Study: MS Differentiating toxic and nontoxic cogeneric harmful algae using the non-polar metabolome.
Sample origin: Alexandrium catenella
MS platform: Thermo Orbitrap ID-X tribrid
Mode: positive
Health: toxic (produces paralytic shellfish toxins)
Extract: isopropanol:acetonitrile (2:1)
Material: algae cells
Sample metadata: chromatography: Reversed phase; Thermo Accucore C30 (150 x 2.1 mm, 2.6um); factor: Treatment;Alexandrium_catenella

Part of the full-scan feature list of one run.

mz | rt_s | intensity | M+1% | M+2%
460.327 | 78 | 3.9e5 | 27 | -
697.341 | 79 | 2.2e6 | 35 | 10
492.353 | 79 | 1.5e6 | 26 | -
720.417 | 79 | 7.9e5 | 39 | -
304.285 | 79 | 5.7e5 | 17 | -
351.253 | 79 | 3.6e5 | 22 | -
304.300 | 80 | 9.2e5 | 23 | -
510.343 | 80 | 7.4e5 | 30 | -
508.384 | 80 | 4.4e5 | 31 | -
552.411 | 80 | 3.6e5 | 39 | -
480.416 | 81 | 1.3e6 | 30 | 4
958.552 | 81 | 7.8e5 | 53 | 16
464.358 | 81 | 4.3e5 | 27 | -
493.280 | 82 | 7.5e5 | - | -
297.326 | 84 | 4.2e5 | 23 | -
458.288 | 86 | 3.8e5 | 19 | -
349.237 | 86 | 3.2e6 | 22 | 3
1043.555 | 86 | 1.6e6 | 56 | 21
257.190 | 86 | 9.7e5 | 20 | -
511.290 | 86 | 9.1e5 | 34 | -
536.358 | 86 | 4.4e5 | 34 | -
1038.600 | 86 | 3.5e5 | 62 | 18
331.227 | 86 | 3.5e5 | 28 | -
1053.721 | 87 | 1.4e6 | 61 | 21
1075.703 | 87 | 4.7e5 | 52 | 22
484.324 | 87 | 3.7e5 | 28 | -
637.229 | 88 | 4.5e5 | 37 | -
498.364 | 89 | 3.8e5 | 26 | -
718.401 | 90 | 3.0e6 | 38 | 9
506.369 | 90 | 9.6e5 | 30 | 5
723.356 | 90 | 4.1e5 | 44 | -
480.416 | 91 | 1.6e6 | 35 | 4
536.358 | 91 | 2.2e6 | 32 | 6
398.326 | 91 | 1.0e6 | 25 | -
335.258 | 92 | 5.2e5 | 23 | -
388.212 | 92 | 1.8e6 | 22 | 3
351.253 | 92 | 8.2e5 | 22 | -
558.364 | 92 | 6.6e5 | 33 | -
535.288 | 93 | 1.4e6 | 28 | -
512.358 | 93 | 1.0e6 | 26 | -
